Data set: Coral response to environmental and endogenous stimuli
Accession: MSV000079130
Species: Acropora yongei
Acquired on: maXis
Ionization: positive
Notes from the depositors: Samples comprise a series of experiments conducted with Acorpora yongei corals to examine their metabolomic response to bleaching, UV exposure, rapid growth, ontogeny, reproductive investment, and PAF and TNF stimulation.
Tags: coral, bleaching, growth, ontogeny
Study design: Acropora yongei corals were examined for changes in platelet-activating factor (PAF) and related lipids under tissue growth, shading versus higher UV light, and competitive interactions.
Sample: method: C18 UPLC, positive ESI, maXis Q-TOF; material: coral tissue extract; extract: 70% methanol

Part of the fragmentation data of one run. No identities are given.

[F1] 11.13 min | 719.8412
m/z | rel. int.
129.9932 | 20
158.9632 | 31
174.9400 | 20
226.9513 | 100
243.9398 | 51
244.9507 | 19
362.9207 | 20
366.9065 | 21
378.9143 | 44
379.9028 | 20
385.2473 | 22
404.9107 | 32
430.9108 | 26
447.9046 | 27

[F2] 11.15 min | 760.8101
m/z | rel. int.
200.9483 | 17
226.9514 | 100
345.2001 | 17
351.0797 | 20
354.8968 | 21
362.9211 | 22
381.2391 | 17
393.3068 | 20
401.2769 | 18
420.8873 | 24
421.8987 | 24
422.8791 | 23
430.9178 | 41
464.9199 | 18

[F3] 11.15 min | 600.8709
m/z | rel. int.
158.9637 | 32
226.9501 | 100
227.9563 | 24
294.9381 | 30
302.2117 | 16
326.8930 | 18
326.9938 | 16
327.9085 | 17
328.8714 | 17
362.9226 | 90
396.8758 | 16
429.4702 | 20
430.9123 | 54
431.9116 | 16

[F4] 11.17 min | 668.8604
m/z | rel. int.
158.9683 | 18
226.9512 | 100
227.9633 | 18
327.9044 | 14
333.9466 | 12
352.8863 | 12
362.9277 | 15
363.9225 | 16
430.9115 | 27
446.8755 | 14
463.8642 | 13
502.0019 | 12
566.8879 | 27
634.8763 | 15

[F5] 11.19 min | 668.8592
m/z | rel. int.
122.9284 | 12
200.9579 | 12
226.9503 | 100
251.1421 | 13
268.9508 | 13
362.9239 | 35
430.9181 | 21
431.9191 | 19
464.3363 | 12
498.8959 | 27
502.8634 | 12
566.8792 | 33
650.2930 | 13
667.3333 | 12

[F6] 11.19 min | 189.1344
m/z | rel. int.
120.0592 | 11
120.0810 | 15
132.0820 | 13
134.0956 | 100
135.1012 | 13
146.0965 | 10
147.0989 | 10
148.1144 | 11
149.1201 | 46
150.1262 | 17
152.1057 | 11
160.1066 | 9
162.1224 | 9
174.1137 | 11

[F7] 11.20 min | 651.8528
m/z | rel. int.
158.9631 | 19
171.0709 | 21
200.9547 | 38
226.9488 | 100
242.9209 | 33
243.9426 | 35
244.9394 | 16
294.9284 | 22
336.9237 | 41
354.1028 | 17
362.9210 | 24
405.9185 | 18
415.1929 | 16
430.9023 | 19

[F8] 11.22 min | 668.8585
m/z | rel. int.
158.9655 | 13
226.9492 | 100
227.9579 | 26
327.9189 | 13
335.0532 | 15
336.9355 | 14
362.9272 | 57
378.8977 | 12
395.9165 | 12
430.9144 | 30
461.0183 | 14
462.8876 | 22
498.8953 | 19
634.8640 | 17

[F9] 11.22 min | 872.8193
m/z | rel. int.
226.9483 | 100
253.0979 | 20
266.9601 | 25
294.9418 | 24
362.9212 | 20
430.9185 | 21
462.8833 | 23
498.8937 | 33
566.8870 | 39
634.8644 | 29
636.9736 | 24
702.8762 | 30
741.8960 | 28
770.8542 | 54

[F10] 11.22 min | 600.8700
m/z | rel. int.
111.1173 | 17
117.0516 | 17
158.9658 | 46
226.9494 | 100
227.8828 | 14
227.9519 | 16
294.9364 | 24
362.9246 | 77
429.7295 | 16
430.2536 | 16
430.9116 | 40
566.8890 | 27
582.3932 | 17
589.8806 | 18

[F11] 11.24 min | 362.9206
m/z | rel. int.
90.9756 | 32
91.9806 | 23
123.0829 | 25
150.1241 | 27
158.8224 | 21
158.9631 | 100
159.9671 | 26
179.1393 | 32
215.0485 | 20
226.9491 | 40
230.0587 | 81
232.0528 | 63
314.7029 | 21
337.0636 | 22

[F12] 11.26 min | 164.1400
m/z | rel. int.
94.0670 | 6
105.0599 | 7
107.0725 | 12
118.0658 | 7
120.0805 | 12
122.0925 | 7
133.9226 | 8
134.0952 | 53
135.1036 | 100
136.1088 | 12
148.1104 | 27
149.1172 | 33
150.1203 | 6
164.1433 | 23

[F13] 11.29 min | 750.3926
m/z | rel. int.
141.0530 | 8
226.9508 | 21
228.9473 | 10
270.9775 | 7
293.1329 | 7
362.9254 | 11
494.5561 | 7
546.8408 | 8
709.3762 | 100
709.4755 | 12
710.3795 | 50
711.3755 | 52
711.4700 | 8
712.3766 | 22

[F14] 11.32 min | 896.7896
m/z | rel. int.
200.9517 | 27
216.9208 | 17
225.8810 | 18
226.9521 | 100
239.9602 | 18
265.9559 | 17
362.9266 | 30
420.8890 | 20
421.9116 | 25
430.9198 | 45
472.8913 | 21
488.8781 | 42
634.8876 | 20
796.8214 | 16

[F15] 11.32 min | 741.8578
m/z | rel. int.
158.9674 | 30
200.9515 | 53
205.1581 | 19
226.9505 | 100
243.9317 | 17
265.9639 | 62
333.9493 | 18
336.9251 | 66
362.9333 | 32
365.1611 | 19
401.9382 | 28
406.9343 | 19
708.8315 | 18
717.1693 | 25

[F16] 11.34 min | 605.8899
m/z | rel. int.
151.1306 | 11
158.9643 | 18
159.0359 | 11
198.9826 | 11
200.9522 | 100
207.9611 | 11
226.9506 | 56
227.9524 | 11
265.9637 | 48
310.2076 | 11
321.1581 | 10
336.9270 | 15
507.1530 | 11
583.7834 | 10

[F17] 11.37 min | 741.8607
m/z | rel. int.
130.9864 | 18
200.9510 | 71
226.9508 | 100
252.9747 | 18
265.9597 | 79
266.9662 | 16
294.9293 | 21
334.9479 | 17
336.9270 | 37
404.9177 | 51
420.8814 | 25
437.1963 | 20
472.8994 | 23
728.8228 | 19

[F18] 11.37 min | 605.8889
m/z | rel. int.
129.9877 | 33
150.1291 | 15
158.9664 | 43
200.9533 | 100
226.9500 | 57
265.9601 | 41
267.9662 | 16
285.1306 | 16
336.9067 | 16
336.9323 | 24
404.9008 | 18
447.9349 | 16
603.1407 | 19
603.4389 | 15

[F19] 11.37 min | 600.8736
m/z | rel. int.
90.9738 | 19
123.0432 | 18
158.9645 | 46
216.9150 | 16
225.1066 | 16
226.9503 | 100
227.9552 | 17
336.9432 | 18
337.9339 | 16
362.9262 | 21
430.9139 | 62
465.8601 | 18
488.9744 | 17
498.9000 | 24

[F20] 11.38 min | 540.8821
m/z | rel. int.
132.9856 | 13
135.0027 | 14
158.9570 | 14
200.9518 | 100
226.9515 | 24
243.9617 | 13
265.9614 | 21
270.9725 | 16
294.9446 | 13
333.9534 | 14
336.9271 | 48
338.9323 | 15
404.9073 | 22
474.3200 | 14

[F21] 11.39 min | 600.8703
m/z | rel. int.
158.9636 | 65
195.0014 | 18
226.9506 | 100
227.9576 | 20
243.9368 | 18
265.9645 | 17
336.9298 | 18
362.9222 | 56
364.9312 | 22
430.9128 | 38
432.9153 | 18
466.2109 | 18
488.3701 | 18
498.9003 | 18

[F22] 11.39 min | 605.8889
m/z | rel. int.
129.9953 | 17
158.9613 | 18
197.9666 | 18
200.9517 | 100
226.9508 | 53
242.9184 | 17
265.9596 | 54
294.9344 | 21
335.2529 | 19
336.9248 | 46
377.2060 | 19
404.9716 | 16
470.9323 | 16
603.4220 | 17

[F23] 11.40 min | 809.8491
m/z | rel. int.
150.1277 | 45
158.9634 | 81
226.9505 | 100
265.9650 | 78
266.0142 | 25
336.9250 | 52
362.9227 | 69
401.9457 | 45
402.9305 | 29
404.9088 | 93
432.9236 | 34
469.9223 | 39
472.9017 | 58
566.8899 | 26

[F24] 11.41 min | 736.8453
m/z | rel. int.
90.9734 | 17
158.9631 | 40
226.9505 | 98
265.9555 | 18
345.2024 | 37
362.9217 | 29
363.9126 | 23
394.8863 | 26
401.2679 | 52
430.9114 | 100
498.8952 | 18
566.8890 | 49
641.8679 | 20
702.9319 | 17

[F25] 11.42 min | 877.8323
m/z | rel. int.
226.9505 | 100
265.9660 | 25
271.9870 | 24
294.9272 | 31
362.9229 | 44
401.9282 | 36
404.9141 | 26
430.9054 | 38
462.8732 | 21
469.9231 | 27
472.9009 | 42
540.8885 | 32
572.8445 | 20
676.8622 | 23

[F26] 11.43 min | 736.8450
m/z | rel. int.
158.9616 | 25
226.9515 | 100
227.9636 | 13
311.1431 | 15
362.9271 | 48
379.2382 | 13
379.9245 | 13
422.8629 | 13
430.9151 | 63
451.1871 | 15
518.9341 | 14
566.8851 | 17
634.8658 | 24
702.8593 | 17

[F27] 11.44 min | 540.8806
m/z | rel. int.
129.9847 | 13
135.0023 | 18
158.9615 | 21
159.9628 | 13
162.9390 | 14
174.9340 | 14
197.9753 | 15
200.9502 | 100
226.9435 | 19
270.9788 | 23
405.9176 | 13
475.3698 | 12
538.2372 | 14
538.5975 | 17

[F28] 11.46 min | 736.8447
m/z | rel. int.
158.9627 | 22
226.9512 | 100
362.9257 | 20
363.9145 | 18
378.9062 | 15
430.9129 | 51
461.9983 | 15
472.9013 | 14
537.2145 | 12
542.3699 | 15
566.8811 | 13
634.8740 | 14
667.3751 | 20
703.8856 | 15

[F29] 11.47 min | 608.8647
m/z | rel. int.
158.9636 | 37
200.9522 | 93
226.9480 | 35
243.9397 | 14
251.1202 | 14
265.9628 | 36
268.9471 | 23
294.9355 | 23
336.9282 | 100
353.1750 | 15
402.9372 | 16
403.2329 | 15
404.9087 | 20
579.9139 | 16

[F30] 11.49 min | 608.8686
m/z | rel. int.
129.9857 | 18
150.1219 | 10
158.9652 | 13
200.9517 | 100
201.9510 | 10
226.9505 | 17
239.9541 | 11
265.9628 | 14
270.9766 | 29
277.1327 | 9
336.9245 | 25
404.2088 | 10
443.9346 | 10
514.8819 | 9

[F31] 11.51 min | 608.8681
m/z | rel. int.
129.9825 | 11
135.0029 | 18
158.9628 | 22
197.9745 | 13
200.9516 | 100
200.9901 | 12
201.9480 | 11
226.9515 | 38
265.9604 | 24
336.9184 | 58
362.9329 | 12
379.9285 | 20
430.9098 | 12
576.8922 | 12

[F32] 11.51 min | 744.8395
m/z | rel. int.
158.9659 | 18
200.9490 | 24
226.9516 | 66
265.9642 | 24
336.9240 | 26
401.9374 | 40
404.9190 | 48
430.9079 | 47
469.9204 | 57
472.8938 | 100
539.2214 | 16
540.8895 | 39
608.8795 | 21
694.7947 | 18

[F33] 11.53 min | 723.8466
m/z | rel. int.
158.9650 | 31
200.9489 | 21
226.9498 | 100
243.9462 | 19
265.9603 | 17
341.3107 | 18
362.9254 | 55
394.3018 | 18
406.9606 | 17
430.9082 | 33
453.9134 | 21
497.3168 | 18
522.9447 | 17
702.8802 | 18

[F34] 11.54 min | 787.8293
m/z | rel. int.
158.9610 | 17
226.9505 | 100
265.9591 | 15
308.9843 | 14
336.9304 | 19
362.9209 | 21
378.9077 | 14
379.9193 | 20
384.8511 | 15
446.9065 | 20
498.9063 | 21
515.9009 | 18
668.8354 | 16
715.8769 | 15

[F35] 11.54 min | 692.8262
m/z | rel. int.
158.9664 | 39
200.9516 | 47
216.9206 | 50
226.9504 | 100
265.9616 | 15
295.9470 | 18
311.0131 | 15
336.9265 | 33
352.8931 | 46
362.9287 | 42
379.9049 | 18
420.8889 | 16
430.9149 | 28
431.2813 | 15

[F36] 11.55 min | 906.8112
m/z | rel. int.
226.9493 | 100
362.9213 | 45
430.9142 | 47
498.8994 | 37
566.8888 | 61
567.8990 | 22
568.9025 | 26
634.8766 | 46
635.8753 | 22
702.8630 | 71
703.8684 | 17
770.8534 | 41
838.8475 | 17
839.8538 | 17

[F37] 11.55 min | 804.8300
m/z | rel. int.
90.9735 | 15
158.9677 | 15
226.9492 | 100
243.9494 | 16
336.9168 | 20
362.9263 | 18
394.8712 | 22
430.9115 | 35
498.9015 | 40
499.8944 | 22
537.9255 | 21
605.9087 | 20
634.8728 | 17
770.8568 | 20

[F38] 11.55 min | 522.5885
m/z | rel. int.
137.0612 | 5
158.9624 | 4
191.9401 | 5
210.0779 | 5
226.9503 | 12
230.9286 | 9
233.9214 | 5
270.3195 | 6
270.9841 | 5
293.1703 | 5
354.1207 | 4
517.4120 | 4
519.8094 | 5
522.5906 | 100

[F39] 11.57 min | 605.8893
m/z | rel. int.
129.9866 | 27
132.9843 | 13
158.9651 | 26
172.1107 | 15
197.9669 | 24
200.9523 | 77
226.9492 | 100
242.0508 | 13
265.9586 | 42
294.9464 | 13
336.9210 | 13
362.9203 | 14
379.9206 | 12
399.1180 | 12

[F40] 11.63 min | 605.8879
m/z | rel. int.
129.9900 | 16
132.9894 | 16
151.0328 | 16
158.9599 | 21
176.0367 | 14
193.0895 | 12
200.9489 | 100
226.9508 | 75
227.9539 | 25
265.9635 | 35
325.1865 | 13
336.9294 | 24
378.9219 | 16
469.3551 | 14

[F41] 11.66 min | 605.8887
m/z | rel. int.
129.9837 | 34
137.1458 | 28
158.9633 | 20
197.9707 | 27
200.9527 | 100
226.9499 | 44
265.9617 | 65
336.9122 | 27
353.8942 | 17
531.3091 | 17
571.8774 | 19
603.4210 | 25
603.5040 | 21
604.3550 | 21

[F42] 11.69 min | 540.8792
m/z | rel. int.
129.9869 | 14
135.0029 | 13
158.9637 | 28
197.9756 | 17
200.9517 | 100
225.0831 | 9
226.9511 | 21
230.9339 | 8
240.9755 | 9
242.9418 | 9
270.9734 | 9
289.1610 | 10
505.3443 | 9
539.3297 | 9

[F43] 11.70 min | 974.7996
m/z | rel. int.
158.9683 | 18
226.9511 | 57
362.9247 | 49
363.9223 | 14
430.9106 | 100
498.9056 | 53
499.9016 | 21
566.8919 | 88
634.8752 | 24
635.8878 | 11
702.8643 | 19
770.8678 | 16
838.8348 | 15
909.8192 | 11

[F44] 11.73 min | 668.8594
m/z | rel. int.
90.9813 | 15
158.9640 | 41
200.9531 | 15
226.9509 | 84
270.9682 | 15
277.1753 | 16
334.1651 | 15
352.9090 | 15
362.9254 | 55
397.2126 | 15
430.9139 | 100
498.9001 | 30
557.2595 | 18
566.8805 | 37

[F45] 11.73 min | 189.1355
m/z | rel. int.
115.0535 | 13
118.0376 | 19
118.9692 | 10
119.0712 | 13
134.0978 | 81
135.0989 | 19
136.0916 | 13
145.0711 | 9
147.0964 | 14
148.1046 | 24
149.1192 | 100
150.1021 | 15
150.1188 | 24
159.0883 | 13

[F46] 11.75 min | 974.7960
m/z | rel. int.
226.9513 | 78
294.9409 | 14
362.9245 | 52
430.9128 | 100
431.9146 | 20
432.9378 | 14
498.9018 | 85
566.8875 | 78
634.8748 | 54
635.8936 | 13
685.4148 | 15
702.8741 | 54
838.8246 | 20
906.8087 | 14

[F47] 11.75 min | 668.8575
m/z | rel. int.
214.1626 | 10
226.9502 | 100
299.0615 | 10
336.9206 | 11
362.9221 | 40
363.9197 | 10
430.9095 | 34
462.8800 | 13
465.2250 | 10
498.8985 | 43
515.0895 | 11
566.8926 | 32
567.8809 | 17
667.1387 | 14

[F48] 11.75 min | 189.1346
m/z | rel. int.
134.0967 | 100
135.0990 | 29
135.1323 | 5
136.1057 | 18
149.1204 | 84
150.0780 | 5
150.1194 | 12
151.1698 | 10
159.1087 | 11
160.1093 | 23
173.1036 | 16
174.1206 | 17

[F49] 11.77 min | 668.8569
m/z | rel. int.
158.9649 | 21
218.9153 | 13
226.9516 | 100
229.9607 | 11
294.9407 | 13
362.9264 | 68
394.8704 | 12
404.9218 | 12
430.9147 | 20
496.8258 | 13
498.9043 | 24
502.8680 | 12
566.8911 | 15
587.5779 | 12

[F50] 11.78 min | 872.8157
m/z | rel. int.
158.9606 | 29
174.9424 | 19
226.9502 | 100
228.9478 | 21
362.9245 | 41
430.9156 | 57
466.8959 | 20
566.8887 | 30
605.8879 | 25
607.9253 | 19
634.8783 | 33
647.9254 | 18
734.8203 | 37
777.8123 | 20

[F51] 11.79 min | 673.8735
m/z | rel. int.
132.9906 | 20
136.0452 | 23
158.9610 | 23
200.9493 | 40
226.9512 | 72
265.9637 | 100
270.9815 | 20
294.9405 | 20
333.9597 | 24
336.9257 | 59
362.9278 | 28
401.9343 | 27
469.9164 | 40
540.8914 | 22

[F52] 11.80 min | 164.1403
m/z | rel. int.
91.0516 | 7
103.0542 | 6
106.0623 | 12
120.0805 | 36
121.0856 | 12
133.0879 | 6
134.0965 | 80
135.1037 | 100
136.1080 | 8
147.0844 | 8
148.1104 | 23
149.1178 | 19
150.0924 | 8
164.1413 | 12

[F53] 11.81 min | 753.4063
m/z | rel. int.
129.9873 | 12
158.9671 | 21
226.9495 | 56
265.9630 | 19
335.9246 | 14
430.9166 | 17
431.0014 | 14
605.8893 | 16
685.4341 | 100
686.4376 | 93
687.4429 | 24
709.3790 | 48
710.3801 | 12
711.3820 | 20

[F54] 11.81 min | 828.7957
m/z | rel. int.
158.1860 | 26
158.9617 | 28
164.1439 | 19
165.1446 | 21
226.9495 | 100
362.9261 | 38
420.8976 | 23
430.5016 | 22
488.8761 | 27
556.8580 | 70
616.9625 | 25
624.8462 | 24
626.8605 | 21
692.8468 | 37

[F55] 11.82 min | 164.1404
m/z | rel. int.
91.0536 | 16
103.0544 | 15
104.0507 | 15
116.0506 | 8
120.0804 | 29
121.0843 | 9
132.0801 | 8
134.0969 | 65
135.1024 | 100
136.1046 | 11
148.1109 | 35
149.1196 | 27
150.1197 | 7
164.1428 | 31

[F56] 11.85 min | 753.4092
m/z | rel. int.
106.9532 | 9
226.9505 | 12
227.9537 | 8
294.9369 | 9
362.9213 | 9
430.9233 | 8
498.9084 | 8
651.8623 | 9
670.8339 | 8
685.4357 | 100
686.4351 | 63
687.4483 | 15
709.3697 | 9
709.4490 | 8

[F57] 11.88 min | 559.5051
m/z | rel. int.
158.9442 | 7
163.0703 | 8
200.9495 | 12
216.9181 | 10
218.9121 | 15
219.9189 | 7
226.9487 | 26
240.2664 | 8
298.9111 | 9
434.8867 | 8
483.2711 | 8
556.8190 | 9
557.4181 | 8
559.5123 | 100

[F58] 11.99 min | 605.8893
m/z | rel. int.
129.9897 | 20
130.9933 | 17
158.9636 | 54
197.9718 | 17
200.9506 | 75
201.0567 | 27
226.9493 | 100
231.0968 | 18
251.2052 | 17
265.9586 | 54
301.9003 | 18
336.9280 | 27
362.9278 | 19
603.4290 | 19

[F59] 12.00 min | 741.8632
m/z | rel. int.
158.9656 | 45
200.9549 | 30
226.9484 | 83
265.9602 | 100
336.9252 | 74
339.0982 | 18
401.9400 | 34
404.9098 | 46
447.9171 | 33
469.9239 | 18
498.8976 | 19
501.0933 | 17
533.3463 | 20
583.8903 | 22

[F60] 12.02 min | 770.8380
m/z | rel. int.
150.1285 | 6
158.9636 | 11
226.9504 | 100
294.9365 | 17
362.9257 | 63
363.2817 | 4
363.9300 | 9
364.9264 | 6
430.9132 | 28
431.9161 | 7
432.9055 | 4
498.8991 | 6
499.9027 | 4
566.8841 | 7
